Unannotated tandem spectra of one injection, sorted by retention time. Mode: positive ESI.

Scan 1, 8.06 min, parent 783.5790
393.2944 (rel. 1.00);
413.2643 (rel. 0.63);
394.2988 (rel. 0.32);
414.2671 (rel. 0.18);
301.1367 (rel. 0.13);
415.2715 (rel. 0.06);
395.3008 (rel. 0.05);
189.0137 (rel. 0.05);
281.1700 (rel. 0.04);
171.0019 (rel. 0.03)

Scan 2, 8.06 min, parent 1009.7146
537.3926 (rel. 1.00);
538.3935 (rel. 0.43);
495.2957 (rel. 0.36);
496.2974 (rel. 0.15);
539.3942 (rel. 0.11);
497.3000 (rel. 0.03);
540.3959 (rel. 0.03);
537.2654 (rel. 0.02)

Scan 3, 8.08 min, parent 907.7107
537.3911 (rel. 1.00);
538.3950 (rel. 0.37);
393.2927 (rel. 0.16);
539.3914 (rel. 0.09);
540.3947 (rel. 0.05);
394.2967 (rel. 0.03);
828.5904 (rel. 0.03);
352.0811 (rel. 0.02);
537.3002 (rel. 0.02);
200.1830 (rel. 0.02)

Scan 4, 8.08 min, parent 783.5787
122.0909 (rel. 1.00);
393.2923 (rel. 0.87);
413.2587 (rel. 0.77);
538.3909 (rel. 0.47);
164.1028 (rel. 0.46);
358.2139 (rel. 0.41);
607.4020 (rel. 0.37);
94.0640 (rel. 0.36);
208.1056 (rel. 0.33);
416.2625 (rel. 0.33)

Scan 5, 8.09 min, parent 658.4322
551.3168 (rel. 1.00);
292.1481 (rel. 0.96);
274.1450 (rel. 0.91);
546.2877 (rel. 0.79);
228.1368 (rel. 0.72);
656.4741 (rel. 0.66);
426.2501 (rel. 0.66);
598.4026 (rel. 0.66);
246.1420 (rel. 0.63);
607.3936 (rel. 0.63)

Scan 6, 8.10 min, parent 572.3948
572.3878 (rel. 1.00);
248.1279 (rel. 0.91);
400.2399 (rel. 0.53);
266.1364 (rel. 0.49);
202.1214 (rel. 0.40);
114.0918 (rel. 0.33);
460.2647 (rel. 0.29);
220.1329 (rel. 0.28);
230.1105 (rel. 0.27);
570.5885 (rel. 0.26)

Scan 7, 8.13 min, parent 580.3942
122.0957 (rel. 1.00);
123.0928 (rel. 0.16);
124.0855 (rel. 0.16);
242.9583 (rel. 0.04);
291.1163 (rel. 0.04);
240.9598 (rel. 0.04);
107.0736 (rel. 0.03);
411.1389 (rel. 0.03);
106.0629 (rel. 0.03)

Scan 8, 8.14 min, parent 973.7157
347.1748 (rel. 1.00);
143.0151 (rel. 0.56);
291.1133 (rel. 0.35);
403.2351 (rel. 0.34);
329.2110 (rel. 0.30);
459.2977 (rel. 0.25);
348.1775 (rel. 0.22);
292.1124 (rel. 0.13);
330.2118 (rel. 0.10);
161.0257 (rel. 0.07)

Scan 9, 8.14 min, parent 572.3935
114.0889 (rel. 1.00);
240.9568 (rel. 0.40);
235.0549 (rel. 0.37);
292.1174 (rel. 0.33);
403.2458 (rel. 0.30);
115.0924 (rel. 0.28);
347.1737 (rel. 0.27);
570.5986 (rel. 0.26);
572.3898 (rel. 0.26);
115.0245 (rel. 0.24)

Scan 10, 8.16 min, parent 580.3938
122.0952 (rel. 1.00);
124.0865 (rel. 0.16);
409.1514 (rel. 0.14);
240.9592 (rel. 0.13);
123.0910 (rel. 0.12);
242.9577 (rel. 0.12);
466.2155 (rel. 0.12);
465.2122 (rel. 0.08);
354.0896 (rel. 0.08);
291.1127 (rel. 0.07)

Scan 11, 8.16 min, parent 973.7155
347.1743 (rel. 1.00);
143.0146 (rel. 1.00);
291.1135 (rel. 0.41);
512.2963 (rel. 0.33);
403.2364 (rel. 0.33);
538.4034 (rel. 0.26);
161.0233 (rel. 0.23);
511.2933 (rel. 0.23);
404.2447 (rel. 0.18);
459.3042 (rel. 0.17)

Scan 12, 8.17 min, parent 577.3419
240.9560 (rel. 1.00);
409.1509 (rel. 0.84);
465.2153 (rel. 0.76);
122.0950 (rel. 0.50);
242.9589 (rel. 0.43);
259.0515 (rel. 0.39);
353.0884 (rel. 0.36);
410.1524 (rel. 0.36);
466.2202 (rel. 0.36);
188.9459 (rel. 0.36)

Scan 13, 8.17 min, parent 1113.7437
599.3242 (rel. 1.00);
600.3276 (rel. 0.40);
537.3909 (rel. 0.12);
601.3350 (rel. 0.08);
538.3957 (rel. 0.03);
539.4069 (rel. 0.03);
465.2345 (rel. 0.03);
599.2159 (rel. 0.02);
365.1338 (rel. 0.02)

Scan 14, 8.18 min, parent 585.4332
585.4291 (rel. 1.00);
219.1735 (rel. 0.48);
305.1861 (rel. 0.32);
220.1760 (rel. 0.24);
249.1264 (rel. 0.23);
234.1059 (rel. 0.20);
237.1194 (rel. 0.19);
306.1924 (rel. 0.18);
455.3022 (rel. 0.17);
513.3597 (rel. 0.16)

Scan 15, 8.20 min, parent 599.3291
149.1295 (rel. 1.00);
597.5032 (rel. 0.97);
163.1458 (rel. 0.88);
123.0956 (rel. 0.84);
161.1259 (rel. 0.84);
389.2602 (rel. 0.82);
401.4014 (rel. 0.82);
499.3770 (rel. 0.82);
597.2718 (rel. 0.82);
475.3955 (rel. 0.80)

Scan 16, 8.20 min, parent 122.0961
106.0620 (rel. 1.00);
107.0745 (rel. 0.70);
122.0993 (rel. 0.51);
108.0708 (rel. 0.33);
93.0571 (rel. 0.31)

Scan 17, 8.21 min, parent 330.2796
330.2765 (rel. 1.00);
314.2468 (rel. 0.51);
315.2490 (rel. 0.21);
300.2265 (rel. 0.20);
316.2503 (rel. 0.10);
136.9395 (rel. 0.07);
245.1772 (rel. 0.06);
230.1500 (rel. 0.06);
91.0604 (rel. 0.05);
174.0872 (rel. 0.05)

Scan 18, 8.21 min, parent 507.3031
505.3305 (rel. 1.00);
507.2991 (rel. 0.98);
499.0390 (rel. 0.15);
381.3914 (rel. 0.14);
92.8903 (rel. 0.14);
172.0607 (rel. 0.14);
239.1846 (rel. 0.14);
106.8535 (rel. 0.13);
295.1622 (rel. 0.13);
333.3503 (rel. 0.13)

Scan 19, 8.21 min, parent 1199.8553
537.3914 (rel. 1.00);
538.3955 (rel. 0.41);
539.3957 (rel. 0.18);
685.4388 (rel. 0.09);
540.3909 (rel. 0.06);
686.4406 (rel. 0.04);
1195.8191 (rel. 0.03);
226.9451 (rel. 0.03);
538.0334 (rel. 0.03);
215.1418 (rel. 0.03)

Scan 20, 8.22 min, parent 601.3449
601.3395 (rel. 1.00);
599.3177 (rel. 0.05);
537.3842 (rel. 0.04);
599.5284 (rel. 0.02);
298.8804 (rel. 0.01);
391.8757 (rel. 0.01);
593.5995 (rel. 0.01);
432.9010 (rel. 0.01);
449.3080 (rel. 0.01);
511.4130 (rel. 0.01)

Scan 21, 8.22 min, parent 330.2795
330.2751 (rel. 1.00);
314.2448 (rel. 0.55);
315.2522 (rel. 0.22);
300.2311 (rel. 0.13);
240.2645 (rel. 0.12);
174.1148 (rel. 0.08);
230.1542 (rel. 0.08);
244.1652 (rel. 0.05);
202.1252 (rel. 0.05);
316.2563 (rel. 0.05)

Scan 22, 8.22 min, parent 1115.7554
601.3399 (rel. 1.00);
537.3933 (rel. 0.49);
602.3426 (rel. 0.40);
538.3965 (rel. 0.16);
603.3475 (rel. 0.09);
539.3905 (rel. 0.05)

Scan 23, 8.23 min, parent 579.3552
449.2199 (rel. 1.00);
393.1602 (rel. 0.84);
505.2852 (rel. 0.72);
450.2268 (rel. 0.48);
337.0972 (rel. 0.37);
506.2880 (rel. 0.37);
240.9577 (rel. 0.28);
409.1472 (rel. 0.27);
394.1585 (rel. 0.26);
411.1333 (rel. 0.23)

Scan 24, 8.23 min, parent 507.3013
505.3336 (rel. 1.00);
203.1482 (rel. 0.15);
131.0872 (rel. 0.14);
242.2096 (rel. 0.14);
345.1506 (rel. 0.14);
136.1045 (rel. 0.14);
95.0784 (rel. 0.12);
492.3781 (rel. 0.12);
312.1837 (rel. 0.12);
315.1270 (rel. 0.12)

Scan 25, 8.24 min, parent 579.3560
240.9573 (rel. 1.00);
449.2235 (rel. 0.85);
393.1628 (rel. 0.54);
505.2834 (rel. 0.54);
409.1474 (rel. 0.46);
450.2203 (rel. 0.43);
242.9541 (rel. 0.39);
183.0204 (rel. 0.33);
411.1399 (rel. 0.32);
222.9440 (rel. 0.32)

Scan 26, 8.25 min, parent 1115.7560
601.3369 (rel. 1.00);
537.3933 (rel. 0.55);
602.3411 (rel. 0.36);
603.3412 (rel. 0.15);
538.3917 (rel. 0.13);
599.3243 (rel. 0.13);
619.3616 (rel. 0.06);
539.3880 (rel. 0.06);
559.5931 (rel. 0.04);
492.3959 (rel. 0.04)

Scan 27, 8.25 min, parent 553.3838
550.6154 (rel. 1.00);
551.6340 (rel. 0.86);
550.6279 (rel. 0.85);
313.1790 (rel. 0.74);
510.3127 (rel. 0.60);
535.3219 (rel. 0.51);
551.3566 (rel. 0.48);
310.3121 (rel. 0.44);
473.4790 (rel. 0.44);
298.3385 (rel. 0.44)

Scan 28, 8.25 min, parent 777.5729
777.5652 (rel. 1.00);
346.2188 (rel. 0.17);
163.1127 (rel. 0.11);
225.0479 (rel. 0.11);
775.1779 (rel. 0.11);
595.8714 (rel. 0.10);
121.0810 (rel. 0.10);
521.3137 (rel. 0.10);
194.0967 (rel. 0.09);
174.8367 (rel. 0.09)

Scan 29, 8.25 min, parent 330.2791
314.2525 (rel. 1.00);
173.0935 (rel. 0.87);
205.1675 (rel. 0.80);
302.1757 (rel. 0.80);
222.9775 (rel. 0.73);
108.9229 (rel. 0.72);
124.1445 (rel. 0.72);
98.9759 (rel. 0.68);
133.1049 (rel. 0.68);
162.9373 (rel. 0.68)

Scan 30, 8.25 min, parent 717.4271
497.2759 (rel. 1.00);
498.2755 (rel. 0.53);
151.1121 (rel. 0.31);
715.5351 (rel. 0.27);
385.2414 (rel. 0.23);
715.4579 (rel. 0.20);
499.2827 (rel. 0.18);
714.4667 (rel. 0.17);
243.1306 (rel. 0.17);
602.3509 (rel. 0.17)

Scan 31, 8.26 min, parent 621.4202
242.9544 (rel. 1.00);
240.9557 (rel. 0.57);
621.4161 (rel. 0.54);
409.1484 (rel. 0.45);
579.3334 (rel. 0.40);
578.3412 (rel. 0.29);
411.1393 (rel. 0.26);
577.3314 (rel. 0.21);
537.4024 (rel. 0.16);
186.9485 (rel. 0.13)

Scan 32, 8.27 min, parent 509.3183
509.3140 (rel. 1.00);
507.3266 (rel. 0.17);
506.3471 (rel. 0.10);
382.1036 (rel. 0.09);
109.0997 (rel. 0.08);
165.1632 (rel. 0.08);
296.8714 (rel. 0.07);
163.1496 (rel. 0.07);
256.1371 (rel. 0.07);
155.0600 (rel. 0.07)

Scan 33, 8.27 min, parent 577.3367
240.9590 (rel. 1.00);
168.9381 (rel. 0.59);
409.1471 (rel. 0.51);
410.1439 (rel. 0.35);
242.9568 (rel. 0.29);
171.9371 (rel. 0.27);
575.3891 (rel. 0.26);
240.9912 (rel. 0.25);
170.9338 (rel. 0.21);
412.1617 (rel. 0.20)

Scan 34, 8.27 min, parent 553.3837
509.3087 (rel. 1.00);
550.6220 (rel. 0.98);
510.3136 (rel. 0.80);
551.4200 (rel. 0.57);
551.3412 (rel. 0.44);
465.2416 (rel. 0.41);
175.1529 (rel. 0.36);
512.3914 (rel. 0.35);
286.2680 (rel. 0.34);
511.8599 (rel. 0.34)

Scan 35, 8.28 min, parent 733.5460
733.5400 (rel. 1.00);
159.1112 (rel. 0.07);
563.4098 (rel. 0.06);
163.1486 (rel. 0.06);
539.3878 (rel. 0.06);
538.4109 (rel. 0.06);
731.1683 (rel. 0.06);
278.0137 (rel. 0.06);
537.3834 (rel. 0.06);
656.9232 (rel. 0.06)

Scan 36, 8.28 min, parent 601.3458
599.3336 (rel. 1.00);
537.3851 (rel. 0.61);
295.0976 (rel. 0.36);
152.1172 (rel. 0.33);
233.2402 (rel. 0.31);
173.1514 (rel. 0.30);
203.1799 (rel. 0.30);
400.2304 (rel. 0.30);
253.0466 (rel. 0.29);
172.9341 (rel. 0.29)

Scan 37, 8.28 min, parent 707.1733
707.1646 (rel. 1.00);
357.0724 (rel. 0.33);
356.0635 (rel. 0.21);
225.0423 (rel. 0.20);
705.4745 (rel. 0.17);
704.5027 (rel. 0.17);
299.0600 (rel. 0.16);
355.0695 (rel. 0.14);
537.3761 (rel. 0.14);
281.0619 (rel. 0.13)

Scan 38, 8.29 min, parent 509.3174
509.3134 (rel. 1.00);
507.3203 (rel. 0.16);
161.1336 (rel. 0.13);
169.1829 (rel. 0.11);
506.3363 (rel. 0.11);
141.0130 (rel. 0.11);
449.2372 (rel. 0.09);
133.1074 (rel. 0.09);
122.0886 (rel. 0.09);
124.1203 (rel. 0.09)

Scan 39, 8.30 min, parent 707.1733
707.1658 (rel. 1.00);
356.0615 (rel. 0.15);
287.0014 (rel. 0.12);
301.0513 (rel. 0.11);
283.0483 (rel. 0.11);
355.0710 (rel. 0.10);
663.4744 (rel. 0.09);
267.9934 (rel. 0.08);
299.0586 (rel. 0.08);
358.0655 (rel. 0.08)

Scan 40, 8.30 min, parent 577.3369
240.9586 (rel. 1.00);
535.3369 (rel. 0.52);
411.1466 (rel. 0.42);
170.9297 (rel. 0.38);
242.9599 (rel. 0.37);
409.1558 (rel. 0.37);
575.4248 (rel. 0.30);
287.1476 (rel. 0.27);
575.3616 (rel. 0.27);
408.2459 (rel. 0.27)

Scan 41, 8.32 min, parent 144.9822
121.9665 (rel. 1.00);
103.9536 (rel. 0.61);
131.9603 (rel. 0.29);
105.9522 (rel. 0.20);
131.0509 (rel. 0.10)

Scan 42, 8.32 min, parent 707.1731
707.1670 (rel. 1.00);
705.4658 (rel. 0.50);
107.0759 (rel. 0.39);
512.0080 (rel. 0.38);
607.4034 (rel. 0.37);
540.3492 (rel. 0.36);
309.3385 (rel. 0.34);
670.4333 (rel. 0.32);
413.3204 (rel. 0.32);
225.0404 (rel. 0.31)

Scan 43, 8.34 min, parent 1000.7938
663.4544 (rel. 1.00);
607.3922 (rel. 0.53);
495.2619 (rel. 0.50);
551.3282 (rel. 0.47);
496.2640 (rel. 0.34);
552.3333 (rel. 0.28);
664.4517 (rel. 0.24);
223.0712 (rel. 0.15);
608.3983 (rel. 0.15);
299.0601 (rel. 0.15)

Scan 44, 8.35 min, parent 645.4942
645.4899 (rel. 1.00);
537.4020 (rel. 0.11);
641.9193 (rel. 0.08);
142.1261 (rel. 0.08);
142.9388 (rel. 0.08);
168.9473 (rel. 0.08);
138.1348 (rel. 0.07);
525.4080 (rel. 0.07);
122.0929 (rel. 0.07);
138.0085 (rel. 0.07)

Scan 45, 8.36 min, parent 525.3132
525.3126 (rel. 1.00);
523.3820 (rel. 0.36);
482.9597 (rel. 0.28);
485.2851 (rel. 0.24);
360.2444 (rel. 0.23);
131.0851 (rel. 0.22);
248.2442 (rel. 0.22);
497.2980 (rel. 0.22);
171.1197 (rel. 0.21);
252.1323 (rel. 0.20)

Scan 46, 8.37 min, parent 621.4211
621.4147 (rel. 1.00);
619.4027 (rel. 0.58);
242.9541 (rel. 0.45);
618.4600 (rel. 0.26);
537.3927 (rel. 0.24);
577.3259 (rel. 0.23);
409.1499 (rel. 0.22);
168.9367 (rel. 0.21);
596.7228 (rel. 0.21);
411.1550 (rel. 0.20)

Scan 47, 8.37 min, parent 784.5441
122.0946 (rel. 1.00);
124.0838 (rel. 0.29);
495.2590 (rel. 0.28);
551.3245 (rel. 0.13);
123.0942 (rel. 0.13);
552.3338 (rel. 0.12);
106.9297 (rel. 0.10);
107.0712 (rel. 0.09);
410.2953 (rel. 0.09);
117.0826 (rel. 0.09)

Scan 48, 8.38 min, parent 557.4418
557.4369 (rel. 1.00);
555.4449 (rel. 0.11);
135.1196 (rel. 0.10);
445.2379 (rel. 0.09);
231.1079 (rel. 0.08);
278.2291 (rel. 0.08);
199.1259 (rel. 0.08);
109.1038 (rel. 0.07);
518.9672 (rel. 0.07);
555.3682 (rel. 0.07)

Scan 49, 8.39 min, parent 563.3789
563.3787 (rel. 1.00);
561.3787 (rel. 0.21);
521.3632 (rel. 0.21);
523.3863 (rel. 0.18);
293.1720 (rel. 0.16);
166.0851 (rel. 0.16);
225.1765 (rel. 0.15);
233.1366 (rel. 0.15);
525.3024 (rel. 0.15);
58.0290 (rel. 0.15)

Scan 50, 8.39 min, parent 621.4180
621.4106 (rel. 1.00);
577.3320 (rel. 0.24);
619.4105 (rel. 0.17);
240.9643 (rel. 0.17);
242.9550 (rel. 0.17);
409.1367 (rel. 0.13);
343.1607 (rel. 0.13);
548.2991 (rel. 0.13);
511.3866 (rel. 0.12);
579.5052 (rel. 0.12)

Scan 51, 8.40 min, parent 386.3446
386.3402 (rel. 1.00);
370.3116 (rel. 0.42);
372.3128 (rel. 0.24);
357.2057 (rel. 0.18);
371.3018 (rel. 0.18);
174.1400 (rel. 0.17);
230.1558 (rel. 0.17);
223.0847 (rel. 0.17);
286.2047 (rel. 0.17);
132.0828 (rel. 0.16)

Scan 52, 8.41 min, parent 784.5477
122.0953 (rel. 1.00);
123.0919 (rel. 0.19);
495.2665 (rel. 0.14);
124.0853 (rel. 0.13);
551.3292 (rel. 0.08);
439.2068 (rel. 0.07);
608.3947 (rel. 0.07);
607.3860 (rel. 0.07);
552.3235 (rel. 0.06);
440.2044 (rel. 0.06)

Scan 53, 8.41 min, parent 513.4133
513.4091 (rel. 1.00);
511.3801 (rel. 0.10);
511.4969 (rel. 0.09);
287.8221 (rel. 0.09);
295.3297 (rel. 0.08);
511.7826 (rel. 0.08);
207.8993 (rel. 0.08);
480.3862 (rel. 0.08);
129.9821 (rel. 0.07);
123.1154 (rel. 0.07)

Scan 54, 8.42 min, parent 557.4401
557.4437 (rel. 1.00);
555.4361 (rel. 0.26);
246.9536 (rel. 0.23);
554.3991 (rel. 0.22);
110.0330 (rel. 0.21);
150.1253 (rel. 0.20);
284.8179 (rel. 0.20);
555.3537 (rel. 0.20);
122.1082 (rel. 0.19);
185.8859 (rel. 0.18)

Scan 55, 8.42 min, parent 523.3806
523.3861 (rel. 1.00);
252.1479 (rel. 0.69);
521.3926 (rel. 0.65);
521.3166 (rel. 0.61);
326.2045 (rel. 0.55);
413.4047 (rel. 0.53);
456.9133 (rel. 0.53);
302.1516 (rel. 0.52);
93.0669 (rel. 0.51);
215.1417 (rel. 0.51)

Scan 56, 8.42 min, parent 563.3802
563.3811 (rel. 1.00);
561.3892 (rel. 0.27);
524.3905 (rel. 0.21);
195.1075 (rel. 0.18);
517.8340 (rel. 0.18);
521.3730 (rel. 0.18);
368.1867 (rel. 0.18);
323.3814 (rel. 0.17);
239.1343 (rel. 0.16);
161.1031 (rel. 0.16)

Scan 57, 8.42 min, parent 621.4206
621.4197 (rel. 1.00);
578.3202 (rel. 0.30);
242.9507 (rel. 0.28);
579.3229 (rel. 0.27);
619.4131 (rel. 0.25);
619.4317 (rel. 0.24);
275.1103 (rel. 0.23);
108.0825 (rel. 0.22);
94.0642 (rel. 0.19);
445.7503 (rel. 0.19)

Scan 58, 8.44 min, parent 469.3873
469.3821 (rel. 1.00);
208.8820 (rel. 0.09);
288.1667 (rel. 0.09);
223.8731 (rel. 0.09);
241.0589 (rel. 0.09);
461.8707 (rel. 0.08);
118.0602 (rel. 0.08);
209.1381 (rel. 0.08);
315.1627 (rel. 0.08);
165.1323 (rel. 0.07)

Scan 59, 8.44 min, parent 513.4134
235.1651 (rel. 1.00);
473.2845 (rel. 0.81);
104.9649 (rel. 0.78);
217.9948 (rel. 0.78);
371.7318 (rel. 0.78);
511.3685 (rel. 0.75);
453.3297 (rel. 0.70);
320.1611 (rel. 0.68);
151.9968 (rel. 0.65);
275.0741 (rel. 0.65)

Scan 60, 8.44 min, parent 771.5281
108.0805 (rel. 1.00);
109.0754 (rel. 0.57);
686.4567 (rel. 0.25);
495.2534 (rel. 0.25);
685.4258 (rel. 0.25);
686.4241 (rel. 0.16);
607.3815 (rel. 0.15);
551.3208 (rel. 0.13);
439.1919 (rel. 0.13);
383.1366 (rel. 0.11)

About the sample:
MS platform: maXis
Preparation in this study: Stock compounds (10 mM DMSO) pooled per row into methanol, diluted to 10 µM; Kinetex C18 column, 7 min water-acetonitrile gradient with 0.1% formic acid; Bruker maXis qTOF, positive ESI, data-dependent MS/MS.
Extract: methanol
Run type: standard
Dose: 10 µM
Study: NIH Pharmacologically Active Library
